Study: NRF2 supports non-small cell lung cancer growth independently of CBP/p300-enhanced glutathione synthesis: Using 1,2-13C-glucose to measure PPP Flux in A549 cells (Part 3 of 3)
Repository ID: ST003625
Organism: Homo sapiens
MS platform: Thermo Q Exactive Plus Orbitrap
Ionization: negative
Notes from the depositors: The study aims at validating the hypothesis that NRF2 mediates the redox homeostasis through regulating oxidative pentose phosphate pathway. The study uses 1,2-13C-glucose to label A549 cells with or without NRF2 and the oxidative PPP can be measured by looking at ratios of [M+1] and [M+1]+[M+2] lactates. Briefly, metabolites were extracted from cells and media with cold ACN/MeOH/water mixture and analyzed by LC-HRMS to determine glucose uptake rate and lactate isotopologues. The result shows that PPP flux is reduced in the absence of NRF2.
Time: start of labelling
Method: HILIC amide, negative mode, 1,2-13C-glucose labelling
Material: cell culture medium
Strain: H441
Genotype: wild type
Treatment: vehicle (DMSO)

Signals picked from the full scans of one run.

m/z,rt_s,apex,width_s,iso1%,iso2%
115.075,150,2.8e5,31,-,-
116.887,150,1.8e5,2,-,-
118.932,150,1.8e5,2,-,-
60.001,150,1.4e5,2,-,-
98.024,150,3.7e5,33,-,-
173.045,150,1.2e5,4,-,-
249.100,152,3.2e5,6,-,-
116.968,152,1.6e5,4,-,-
101.023,152,1.1e6,7,7,-
118.932,152,2.1e5,4,-,-
88.003,153,1.0e5,3,-,-
134.046,153,8.8e5,6,-,-
187.061,153,2.0e5,4,-,-
116.923,153,1.8e5,6,-,-
137.986,153,1.2e5,7,-,-
248.846,153,3.3e5,3,-,-
248.984,153,3.1e5,3,-,-
114.933,153,1.2e6,1,-,-
125.899,153,1.0e5,4,-,-
116.886,154,1.8e5,3,-,-
248.963,154,3.9e5,7,-,-
118.926,154,7.3e5,21,-,-
249.099,155,3.3e5,5,-,-
116.968,155,1.9e5,5,-,-
116.923,155,1.7e5,3,-,-
157.036,155,7.5e5,4,5,-
106.040,155,4.1e5,1,-,-
125.899,155,1.2e5,3,-,-
134.046,157,8.8e5,2,-,-
215.023,157,1.7e5,5,-,-
248.990,157,1.5e5,6,-,-
357.062,157,1.9e5,2,25,-
181.071,157,1.6e5,3,-,-
125.899,157,1.1e5,2,-,-
134.046,158,1.0e6,3,-,-
248.987,158,3.9e5,40,-,-
169.833,158,3.1e5,2,-,-
248.846,158,3.3e5,6,-,-
300.182,159,3.0e5,3,-,-
99.925,159,3.1e5,5,-,-
136.060,160,5.3e5,3,-,-
249.100,160,3.3e5,5,-,-
116.968,160,2.1e5,6,14,-
153.030,160,1.3e5,9,-,-
116.971,160,1.0e5,4,-,-
211.931,160,9.9e4,24,-,-
116.923,161,2.0e5,4,-,-
87.044,161,1.7e5,32,-,-
106.040,161,1.6e6,1,-,-
107.035,161,1.3e5,2,-,-
125.899,161,1.4e5,6,-,-
115.920,162,2.5e5,28,-,-
325.089,162,1.7e5,5,-,-
248.963,162,4.1e5,5,-,-
115.075,162,2.9e5,47,-,-
250.952,162,1.6e5,3,-,-
151.025,163,1.2e6,3,7,-
215.067,163,1.9e5,7,-,-
298.070,163,9.5e4,6,-,-
214.021,163,1.6e5,3,-,-
118.932,163,2.4e5,5,-,-
116.886,163,2.3e5,5,-,-
91.029,164,6.4e5,13,-,-
106.040,164,4.7e5,1,-,-
248.846,164,3.2e5,5,-,-
103.039,164,2.6e5,3,-,-
99.925,165,3.5e5,6,-,-
118.932,165,3.0e5,4,-,-
248.991,165,1.8e5,7,-,-
189.040,165,3.5e5,2,-,-
125.899,165,1.5e5,5,-,-
248.956,166,1.2e5,4,-,-
118.926,166,8.1e5,12,-,-
286.912,166,5.0e5,62,-,-
249.100,166,3.0e5,4,-,-
209.934,166,2.4e5,35,-,-
116.968,166,2.4e5,4,-,-
172.097,166,2.3e5,2,-,-
134.046,166,1.2e6,2,-,-
210.931,166,8.7e5,69,-,-
116.886,168,2.2e5,3,-,-
60.001,168,1.5e5,3,-,-
125.899,168,1.3e5,3,-,-
337.906,168,5.1e5,98,-,-
339.904,168,2.3e5,36,-,-
112.984,168,6.3e5,94,-,-
116.923,168,2.3e5,8,-,-
60.019,168,1.8e5,2,-,-
134.046,169,1.1e6,3,-,-
225.113,169,5.0e5,2,-,-
188.971,169,3.5e5,3,-,-
115.920,169,4.7e5,4,-,-
99.925,169,4.0e5,6,-,-
249.100,169,2.8e5,7,-,-
116.969,169,2.4e5,2,-,-
101.933,169,2.1e5,3,-,-
62.003,169,1.8e5,2,-,-
187.009,169,1.4e5,4,-,-
142.974,169,1.3e5,8,-,-
98.938,169,1.3e5,3,-,-
91.002,169,1.3e5,2,-,-
253.075,169,9.9e4,15,-,-
140.985,169,9.2e5,9,-,-
144.922,169,4.9e5,3,-,-
95.979,169,1.0e5,2,-,-
122.974,169,1.0e5,11,-,-
165.022,170,2.3e5,10,-,-
248.847,170,2.8e5,6,-,-
116.887,170,2.6e5,2,-,-
116.923,170,2.3e5,5,-,-
129.030,170,1.4e5,10,-,-
125.899,170,1.1e5,4,-,-
95.975,170,1.1e5,3,-,-
134.046,172,1.2e6,3,-,-
91.049,172,5.1e5,2,-,-
116.968,172,2.5e5,5,-,-
401.078,172,2.0e5,39,-,-
234.993,172,1.8e5,2,-,-
118.926,172,9.5e5,7,-,-
61.019,172,2.1e5,2,-,-
309.033,172,1.7e5,2,-,-
118.932,172,2.7e5,5,-,-
241.217,172,1.7e5,50,-,-
116.923,173,2.3e5,6,-,-
126.904,173,1.7e5,5,-,-
213.186,174,1.8e5,71,-,-
127.001,174,1.2e6,1,-,-
99.925,174,3.6e5,2,-,-
248.963,174,3.6e5,13,-,-
248.846,174,2.8e5,5,-,-
288.909,174,2.4e5,28,-,-
194.914,174,1.0e5,2,-,-
116.886,175,2.8e5,4,-,-
125.899,175,1.9e5,7,-,-
89.023,175,1.1e6,2,-,-
116.923,175,2.5e5,4,-,-
99.925,175,4.2e5,5,-,-
194.915,177,1.1e5,2,-,-
129.018,177,9.5e4,18,-,-
116.968,177,2.9e5,5,14,-
249.101,177,2.8e5,5,-,-
248.984,177,2.7e5,2,-,-
62.003,177,1.8e5,5,-,-
60.031,177,1.7e5,5,-,-
200.999,177,1.0e5,3,-,-
215.128,177,1.0e5,3,-,-
318.029,178,1.9e5,3,-,-
125.899,178,1.6e5,4,-,-
218.103,178,4.1e5,3,13,-
116.886,178,2.1e5,2,-,-
61.971,178,1.4e5,2,-,-
145.050,178,2.4e5,4,-,-
281.099,178,1.9e5,2,-,-
116.924,178,2.5e5,6,-,-
248.849,179,1.8e5,1,-,-
134.046,179,1.3e6,4,-,-
289.102,179,7.3e5,2,19,-
118.932,179,3.2e5,7,-,-
333.092,179,2.6e5,2,18,-
127.000,179,1.5e6,2,-,-
125.899,179,1.9e5,3,-,-
273.883,180,6.7e5,46,8,-
116.887,180,2.9e5,2,-,-
351.860,180,1.8e5,20,-,-
302.055,180,1.7e5,44,-,-
183.015,180,1.6e5,3,-,-
112.014,180,1.2e5,38,-,-
196.903,180,5.5e5,48,-,-
237.952,180,2.8e5,38,-,-
307.112,180,2.1e5,3,26,-
116.024,180,1.6e5,68,-,-
99.925,180,4.9e5,3,-,-
116.923,180,2.6e5,4,-,-
248.990,180,1.4e5,5,-,-
194.915,181,1.0e5,4,-,-
101.933,181,1.4e5,11,-,-
116.888,182,2.5e5,3,-,-
125.899,182,1.9e5,2,-,-
61.972,182,1.5e5,2,-,-
116.968,182,3.0e5,8,-,-
116.923,182,2.8e5,5,-,-
171.946,182,2.3e5,13,-,-
127.000,183,1.5e6,8,-,-
91.029,183,7.7e5,20,-,-
249.100,183,2.6e5,7,-,-
171.027,183,2.1e5,9,-,-
110.035,183,1.6e5,54,-,-
194.914,183,9.7e4,2,-,-
159.058,183,2.3e5,2,-,-
368.871,183,2.1e5,33,-,-
181.013,183,1.3e5,4,-,-
247.014,183,1.1e5,10,-,-
99.925,183,4.7e5,2,-,-
90.027,184,3.0e5,14,-,-
194.914,184,1.0e5,5,-,-
262.990,185,2.0e5,7,-,-
190.883,185,1.7e5,19,-,-
118.932,185,3.3e5,2,-,-
144.066,185,1.5e5,3,-,-
61.989,185,1.2e5,2,-,-
211.170,185,9.6e4,13,-,-
192.883,185,1.5e5,47,-,-
61.989,185,1.2e5,5,-,-
134.046,186,1.4e6,5,-,-
350.861,186,5.1e5,40,-,-
116.923,186,2.8e5,3,-,-
243.062,186,1.4e5,3,-,-
68.013,186,1.4e5,10,-,-
99.925,186,4.4e5,3,-,-
118.932,186,3.5e5,5,-,-
116.886,187,3.1e5,5,-,-
248.846,187,2.3e5,6,-,-
137.035,187,2.0e5,34,-,-
125.899,187,2.1e5,9,-,-
187.009,187,1.5e5,8,-,-
121.040,187,1.4e5,5,-,-
61.019,187,1.7e5,4,-,-
102.018,187,1.1e5,4,-,-
116.932,188,2.9e5,49,-,-
88.003,188,2.1e5,3,-,-
328.071,188,1.5e5,2,-,-
151.060,188,1.1e5,3,-,-
116.968,188,3.3e5,6,-,-
249.100,188,2.5e5,6,-,-
201.113,188,1.8e5,2,-,-
76.969,188,1.1e5,18,-,-
134.046,188,1.3e6,6,-,-
196.910,188,2.3e5,11,-,-
165.074,188,1.3e5,5,-,-
183.138,188,1.1e5,7,-,-
89.940,188,1.0e5,3,-,-
116.923,189,3.5e5,8,-,-
128.034,189,2.2e5,4,-,-
216.030,189,2.1e5,3,32,-
194.896,189,1.1e5,7,-,-
182.031,189,9.6e5,2,-,-
171.065,189,7.5e5,2,7,-
116.931,189,3.1e5,30,-,-
433.068,189,1.3e5,3,-,-
139.025,189,9.9e4,2,-,-
99.925,189,4.7e5,3,-,-
127.075,189,1.9e5,2,-,-
95.979,189,1.0e5,7,-,-
200.986,189,9.5e4,3,-,-
164.071,190,9.6e5,6,-,-
187.097,190,1.7e5,3,-,-
73.028,190,4.9e5,2,-,-
212.090,190,2.4e5,3,-,-
248.990,190,1.3e5,3,-,-
194.914,190,1.1e5,2,-,-
288.077,190,1.3e5,2,-,-
304.053,190,1.0e5,4,-,-
274.881,191,3.0e5,46,-,-
248.850,191,1.3e5,2,-,-
103.002,191,1.3e5,6,-,-
375.099,191,1.2e5,9,-,-
369.097,191,1.0e5,12,-,-
148.906,191,1.1e5,30,-,-
95.951,192,6.9e5,78,-,-
250.982,192,2.2e5,43,-,-
217.011,192,2.1e5,23,-,-
200.056,192,1.2e5,3,-,-
99.924,192,4.6e5,2,-,-
125.899,192,2.1e5,2,-,-
173.045,192,1.4e5,3,-,-
112.954,193,6.2e5,79,-,-
248.847,193,2.5e5,4,-,-
270.889,193,1.9e5,31,-,-
134.894,193,1.0e6,10,-,-
60.019,193,2.4e5,2,-,-
125.899,193,1.8e5,2,-,-
192.911,194,7.5e5,52,-,-
132.922,194,6.0e5,46,-,-
212.928,194,9.6e4,3,-,-
118.932,195,4.1e5,12,-,-
290.894,195,2.4e5,32,27,-
233.924,195,1.6e5,20,-,-
118.926,195,1.2e6,36,-,-
116.968,195,3.2e5,4,-,-
249.100,195,2.4e5,4,-,-
99.925,195,5.1e5,5,-,-
113.023,195,2.8e5,8,-,-
160.937,196,9.9e4,6,-,-
278.981,196,2.2e5,6,-,-
179.055,196,7.5e5,6,-,-
143.034,196,1.7e5,5,-,-
126.904,196,1.5e5,25,-,-
128.034,197,1.2e6,4,7,4
302.001,197,1.2e5,4,-,-
134.046,197,1.2e6,2,-,-
91.029,197,5.3e5,1,-,-
71.013,197,2.8e5,10,-,-
121.040,197,1.8e5,7,-,-
185.118,197,1.7e5,21,-,-
269.088,197,1.2e5,4,-,-
227.960,197,1.1e5,4,-,-
60.001,197,1.7e5,3,-,-
308.099,197,1.1e5,3,-,-
360.977,197,1.0e5,11,-,-
116.886,197,3.0e5,3,-,-
248.846,197,2.2e5,4,-,-
348.043,197,2.1e5,13,-,-
161.045,198,2.0e5,6,-,-
194.915,198,1.0e5,2,-,-
60.019,198,2.3e5,2,-,-
87.008,198,1.8e5,29,-,-
127.000,198,1.3e6,3,-,-
248.987,198,2.7e5,21,-,-
295.920,198,1.2e5,7,-,-
159.938,199,6.0e5,74,13,-
91.029,199,4.6e5,2,-,-
99.924,199,3.7e5,2,-,-
69.008,199,2.3e5,13,-,-
116.969,199,3.0e5,3,-,-
60.031,199,1.8e5,4,-,-
131.034,200,6.9e5,3,-,-
99.924,200,3.9e5,1,-,-
136.891,200,2.5e5,7,-,-
125.899,200,2.2e5,3,-,-
171.874,200,1.8e5,66,-,-
248.843,200,1.3e5,2,-,-
134.046,200,1.3e6,2,-,-
116.923,200,2.7e5,6,-,-
216.992,200,9.9e4,7,-,-
171.065,200,4.7e5,6,-,-
273.891,200,9.9e4,3,-,-
352.858,200,9.6e4,5,-,-
433.068,200,1.0e5,11,-,-
200.986,201,1.1e5,3,-,-
99.924,201,3.9e5,2,-,-
116.887,201,2.8e5,3,-,-
125.899,201,1.8e5,3,-,-
248.984,202,2.5e5,6,-,-
121.040,202,2.1e5,8,-,-
234.921,202,1.1e5,27,-,-
374.992,202,4.1e5,38,-,-
310.902,202,2.7e5,25,-,-
311.020,202,1.8e5,12,-,-
224.027,202,1.0e5,10,-,-
311.039,203,1.3e5,5,-,-
370.869,203,1.1e5,9,-,-
217.105,203,9.9e4,18,-,-
134.046,203,1.3e6,2,-,-
91.029,203,5.5e5,9,-,-
116.968,203,2.7e5,6,-,-
256.961,203,2.5e5,46,-,-
148.906,203,1.2e5,3,-,-
203.990,203,1.2e5,7,-,-
134.046,204,1.3e6,3,-,-
292.891,204,2.1e5,38,-,-
227.165,204,1.1e5,18,-,-
238.950,205,1.3e5,9,-,-
116.886,205,2.7e5,5,-,-
116.923,205,2.5e5,7,-,-
248.846,205,2.2e5,7,-,-
125.899,205,2.2e5,3,-,-
201.906,205,1.1e5,5,-,-
314.930,205,6.3e5,38,-,-
315.928,205,1.8e5,19,-,-
364.889,205,1.0e5,11,-,-
391.908,205,2.3e5,17,-,-
234.958,205,1.4e5,10,-,-
392.908,205,1.2e5,13,-,-
99.019,205,1.1e5,25,-,-
95.980,205,1.1e5,4,-,-
187.097,206,5.2e5,3,-,-
148.043,206,3.7e5,6,-,-
355.978,206,1.8e5,11,-,-
272.062,206,1.0e5,4,-,-
313.931,207,1.1e6,46,-,-
347.044,207,2.0e5,4,-,-
134.046,207,1.3e6,2,-,-
116.923,207,2.4e5,4,-,-
140.962,207,1.7e5,4,-,-
119.946,207,1.4e5,4,-,-
124.006,207,4.7e5,2,-,-
197.993,207,1.3e5,11,-,-
216.899,207,1.1e5,14,-,-
169.877,207,4.9e5,81,-,-
116.969,207,1.7e5,3,-,-
249.103,207,1.3e5,3,-,-
141.071,207,1.2e5,4,-,-
60.031,207,1.2e5,3,-,-
125.899,208,2.2e5,2,-,-
167.877,208,5.3e5,105,-,-
160.937,208,1.0e5,3,-,-
116.886,208,2.5e5,3,-,-
116.924,208,1.9e5,4,-,-
121.040,209,2.5e5,1,-,-
216.030,209,2.7e5,7,-,-
148.043,209,2.0e5,3,-,-
180.066,210,1.5e5,4,-,-
217.011,210,2.3e5,6,-,-
141.021,210,1.6e5,3,-,-
116.888,210,1.4e5,2,-,-
140.964,210,1.2e5,2,-,-
125.899,210,2.7e5,3,-,-
116.968,210,2.4e5,4,-,-
141.069,210,2.1e5,4,-,-
244.066,210,1.3e5,5,-,-
